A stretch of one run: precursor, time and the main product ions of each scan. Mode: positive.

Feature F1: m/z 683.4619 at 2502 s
146.982(6.56)  283.263(5.64)  300.326(7.10)  314.341(88.23)  370.404(100.00)  500.444(30.35)  552.601(4.57)  624.434(15.93)

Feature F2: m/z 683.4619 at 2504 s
551.703(4.89)  552.867(6.22)  563.779(5.33)  596.069(4.33)  598.549(4.35)  623.714(13.61)  624.661(100.00)  625.714(10.20)  626.930(4.64)  627.672(6.59)  638.620(6.93)  647.647(8.20)  648.556(5.51)  653.640(4.03)  664.966(15.06)  665.805(35.84)  666.522(36.57)

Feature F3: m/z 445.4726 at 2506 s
132.148(100.00)  193.183(5.53)  315.379(7.63)  389.437(13.15)  428.484(5.82)  429.285(26.81)

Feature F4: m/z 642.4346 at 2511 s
255.230(4.87)  314.342(40.23)  315.345(25.90)  328.357(100.00)  329.361(55.91)

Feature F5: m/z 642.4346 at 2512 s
413.483(10.54)  501.555(27.93)  518.793(5.40)  519.573(81.93)  586.538(4.84)  597.665(5.16)  607.152(4.06)  607.813(4.10)  624.859(24.10)  625.644(100.00)

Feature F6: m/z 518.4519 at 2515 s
406.481(100.00)  473.543(10.87)  500.610(24.60)  501.573(10.52)  503.616(7.08)

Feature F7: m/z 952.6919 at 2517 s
287.330(4.63)  487.587(12.43)  515.599(15.55)  531.550(11.15)  559.539(11.27)  575.653(4.23)  681.767(4.05)  709.801(4.72)  753.719(7.50)  867.904(8.56)  935.151(25.81)  935.954(100.00)

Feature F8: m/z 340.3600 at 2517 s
122.983(14.82)  139.132(28.78)  191.235(18.14)  194.218(16.43)  209.263(18.40)  242.175(19.30)  247.286(15.20)  309.365(17.65)  311.859(37.94)  323.370(100.00)  323.980(31.86)  325.675(14.28)

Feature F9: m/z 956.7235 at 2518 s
227.246(100.00)  227.958(12.59)  256.294(7.43)  271.338(6.36)  299.311(6.98)  359.323(9.21)  387.428(8.28)  938.952(5.17)  939.935(17.77)

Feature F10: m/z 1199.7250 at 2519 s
653.620(38.28)  754.028(46.98)  791.887(50.82)  811.529(36.21)  837.957(48.36)  865.842(63.95)  886.001(59.72)  887.054(95.60)  903.179(71.83)  908.834(47.87)  971.970(44.35)  1063.177(45.80)  1088.281(71.77)  1095.932(60.67)  1098.131(49.80)  1115.733(39.72)  1130.633(72.55)  1139.873(54.20)  1141.845(50.79)  1162.063(49.11)  1181.320(45.86)  1181.994(100.00)

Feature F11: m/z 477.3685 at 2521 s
109.104(10.85)  149.184(9.88)  261.286(7.12)  283.345(5.67)  295.293(6.49)  335.416(10.75)  363.665(8.97)  402.852(6.49)  418.786(11.58)  421.466(100.00)  433.457(12.73)  435.660(10.93)  441.662(30.64)  445.697(26.05)  448.650(6.50)  449.692(12.45)  460.491(69.19)  462.424(7.30)

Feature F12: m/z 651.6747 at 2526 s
184.073(48.02)  185.075(11.73)  227.768(4.93)  309.085(4.47)  326.341(100.00)  327.342(5.00)  445.216(6.17)  539.254(12.99)  595.316(58.74)  614.654(4.02)

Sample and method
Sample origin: Homo sapiens
Acquired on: LTQ Orbitrap Velos
Time: 36 h
Treatment: icMERS-CoV infection
Method: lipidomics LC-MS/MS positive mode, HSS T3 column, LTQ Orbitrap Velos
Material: primary human airway epithelial cells
Data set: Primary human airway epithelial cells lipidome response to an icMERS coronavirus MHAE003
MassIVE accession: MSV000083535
